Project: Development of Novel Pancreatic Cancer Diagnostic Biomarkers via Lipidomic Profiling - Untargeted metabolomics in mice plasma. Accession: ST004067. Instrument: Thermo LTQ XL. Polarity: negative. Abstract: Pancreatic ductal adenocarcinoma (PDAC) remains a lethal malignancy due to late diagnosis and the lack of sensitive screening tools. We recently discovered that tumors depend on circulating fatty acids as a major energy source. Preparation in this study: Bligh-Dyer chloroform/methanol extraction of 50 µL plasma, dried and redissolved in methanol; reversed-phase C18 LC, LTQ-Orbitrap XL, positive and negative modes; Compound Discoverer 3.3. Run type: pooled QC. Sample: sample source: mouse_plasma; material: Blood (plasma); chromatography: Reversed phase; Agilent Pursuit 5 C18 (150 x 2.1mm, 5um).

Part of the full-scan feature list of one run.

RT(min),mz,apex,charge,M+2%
0.20,173.0,2.6e4,-,-
1.03,162.8,8.1e5,-,-
1.03,160.8,8.1e5,-,-
1.03,164.8,2.9e5,-,-
1.03,154.9,1.3e5,-,-
1.07,215.0,2.3e6,-,-
1.07,217.0,7.4e5,-,-
1.07,268.8,4.9e5,-,-
1.07,270.8,3.3e5,-,-
1.07,150.9,3.1e5,-,-
1.07,266.8,3.0e5,-,-
1.07,152.9,3.0e5,-,-
1.07,124.0,2.8e5,-,-
1.07,210.8,2.3e5,-,-
1.08,92.9,2.9e5,-,-
1.08,276.8,2.2e5,-,-
1.09,278.8,2.7e5,-,-
1.09,218.9,1.9e5,-,-
1.10,220.9,1.8e5,-,-
1.13,249.1,1.1e6,-,-
1.14,286.9,2.6e5,-,-
1.14,288.9,2.3e5,-,-
1.14,230.9,1.9e5,-,-
1.16,228.9,2.9e5,-,-
1.16,89.0,2.2e5,-,-
1.16,298.9,1.8e5,-,-
1.17,103.0,8.8e5,-,-
1.17,105.0,3.1e5,-,-
1.17,296.9,3.0e5,-,-
1.22,225.1,2.5e5,-,-
1.22,101.0,2.0e5,-,-
1.23,113.0,1.6e6,-,-
1.23,179.1,6.8e5,-,-
1.23,181.0,3.2e5,-,-
1.23,170.9,2.3e5,-,-
1.23,113.0,2.0e5,-,-
1.23,161.0,1.7e5,-,-
1.24,316.9,2.3e5,-,-
1.26,238.9,5.0e5,-,-
1.26,306.9,3.5e5,-,-
1.27,157.0,1.1e6,-,-
1.27,201.0,3.2e5,-,-
1.30,147.0,5.8e5,-,-
1.30,149.0,2.1e5,-,-
1.31,286.9,2.2e5,-,-
1.31,288.9,2.1e5,-,-
1.32,420.2,3.5e5,-,-
1.32,218.9,1.9e5,-,-
1.33,220.9,1.7e5,-,-
1.34,187.0,1.2e6,-,-
1.34,278.8,2.7e5,-,-
1.34,276.9,2.1e5,-,-
1.35,114.1,2.4e6,-,-
1.35,249.1,4.1e6,1,-
1.35,172.0,3.5e5,-,-
1.36,266.8,3.2e5,-,-
1.36,92.9,2.9e5,-,-
1.36,307.0,2.9e5,-,-
1.36,210.8,2.3e5,-,-
1.36,208.8,1.7e5,-,-
1.37,268.8,5.1e5,-,-
1.37,94.9,5.0e5,-,-
1.37,223.1,3.3e5,-,-
1.37,270.8,3.2e5,-,-
1.37,189.1,2.6e5,-,-
1.38,160.8,1.4e6,-,-
1.38,162.8,1.4e6,-,-
1.38,164.8,4.5e5,-,-
1.38,150.9,2.9e5,-,-
1.39,152.9,3.0e5,-,-
1.44,283.1,3.1e5,-,-
1.44,148.0,1.5e5,-,-
1.48,173.1,3.3e5,-,-
1.48,116.1,3.0e5,-,-
1.49,251.1,8.7e5,-,-
1.49,217.1,5.4e5,-,-
1.49,338.1,2.7e5,-,-
1.58,130.1,7.2e5,-,-
1.58,187.1,5.7e5,-,-
1.58,222.0,1.2e5,-,-
1.59,265.1,2.3e6,1,-
1.59,231.1,9.9e5,1,-
1.59,164.1,5.6e5,-,-
1.59,221.1,2.7e5,-,-
1.59,188.0,2.4e5,-,-
1.59,323.1,2.3e5,-,-
1.59,117.0,1.3e5,-,-
1.60,299.1,9.5e5,1,-
1.71,156.9,1.0e5,-,-
1.71,210.8,8.6e4,-,-
1.72,410.2,1.6e6,1,30
1.72,268.8,1.1e5,-,-
1.76,420.2,7.0e5,1,-
1.76,374.2,3.6e5,-,-
1.76,413.2,1.0e5,-,-
1.77,154.9,1.6e5,-,-
1.95,158.9,7.2e4,-,-
1.95,270.8,6.0e4,-,-
2.00,197.8,1.0e5,-,-
2.00,195.8,8.0e4,-,-
2.05,293.2,9.2e5,1,-
2.05,236.1,1.3e5,-,-
2.05,191.1,1.1e5,-,-
2.05,329.2,1.0e5,-,-
2.05,221.2,9.4e4,-,-
2.05,351.1,7.2e4,-,-
2.16,233.9,1.7e5,-,-
2.16,164.9,1.3e5,-,-
2.16,235.9,1.1e5,-,-
2.17,426.2,6.2e4,-,-
2.20,390.2,2.3e5,-,-
2.23,235.2,7.7e4,-,-
2.35,166.9,4.0e4,-,-
2.48,219.8,2.4e5,-,-
2.48,221.8,1.7e5,-,-
2.56,265.1,7.4e4,-,-
2.56,407.3,5.5e4,-,-
2.56,443.3,4.9e4,-,-
2.66,297.2,1.6e5,-,-
2.66,150.9,3.3e4,-,-
2.66,132.9,3.2e4,-,-
2.67,233.1,1.7e5,-,-
2.83,239.2,1.4e5,-,-
2.83,406.2,6.2e4,-,-
2.86,213.0,3.7e4,-,-
2.86,170.9,3.5e4,-,-
2.87,175.0,1.7e5,-,-
2.87,103.0,1.3e5,-,-
2.87,215.0,6.0e4,-,-
2.87,379.2,5.1e4,-,-
2.87,238.9,4.2e4,-,-
2.87,242.9,3.6e4,-,-
2.88,311.2,7.5e5,1,-
2.88,369.1,3.8e4,-,-
2.94,181.0,5.1e4,-,-
2.95,105.0,4.7e4,-,-
3.07,377.2,3.2e5,-,-
3.07,198.1,1.8e5,-,-
3.08,242.2,2.4e5,-,-
3.09,293.2,1.7e5,-,-
3.11,427.3,1.1e6,1,29
3.11,325.2,1.0e6,1,-
3.11,449.3,3.9e5,-,-
3.12,391.3,8.1e6,1,3
3.12,459.3,3.3e5,-,-
3.12,214.2,2.7e5,-,-
3.12,240.2,2.7e5,-,-
3.12,451.2,1.2e5,-,-
3.21,241.2,1.7e5,-,-
3.21,103.0,1.2e5,-,-
3.21,295.2,8.3e4,-,-
3.21,164.9,6.9e4,-,-
3.21,377.2,4.4e4,-,-
3.24,250.1,4.9e5,1,-
3.25,105.0,3.8e4,-,-
3.30,407.2,8.2e4,-,-
3.31,339.2,1.1e6,-,-
3.36,340.2,2.3e5,-,-
3.36,277.2,1.8e5,-,-
3.37,313.1,1.3e5,-,-
3.37,323.2,1.0e5,-,-
3.38,391.2,2.2e5,-,-
3.38,256.2,1.5e5,-,-
3.38,297.2,1.2e5,-,-
3.38,267.2,1.1e5,-,-
3.38,212.2,1.0e5,-,-
3.39,215.0,8.2e4,-,-
3.39,388.2,6.7e4,-,-
3.40,417.2,8.6e4,-,-
3.41,659.3,1.3e5,-,-
3.42,169.0,2.2e5,-,-
3.42,433.2,7.0e4,-,-
3.43,635.3,1.7e5,1,-
3.44,321.2,1.1e6,1,-
3.45,611.3,2.1e5,1,-
3.46,489.3,7.9e4,-,-
3.50,113.0,3.2e5,-,-
3.50,485.3,1.6e5,-,-
3.50,243.2,9.4e4,-,-
3.50,181.0,6.2e4,-,-
3.50,249.0,6.1e4,-,-
3.55,512.3,1.2e5,-,-
3.58,473.3,5.0e5,1,-
3.58,489.3,6.1e4,-,-
3.59,589.5,7.3e4,-,-
3.60,587.3,1.9e5,-,-
3.60,562.3,1.2e5,-,-
3.63,270.2,8.0e4,-,-
3.63,347.2,6.1e4,-,-
3.64,405.2,1.0e5,-,-
3.65,349.2,5.5e4,-,-
3.66,613.3,7.6e4,-,-
3.66,257.2,6.5e4,-,-
3.68,538.3,3.0e5,1,-
3.69,378.2,6.2e4,-,-
3.70,613.3,9.7e4,-,-
3.71,269.2,7.4e4,-,-
3.73,327.2,1.7e5,-,-
3.73,250.1,8.6e4,-,-
3.74,525.3,1.2e5,-,-
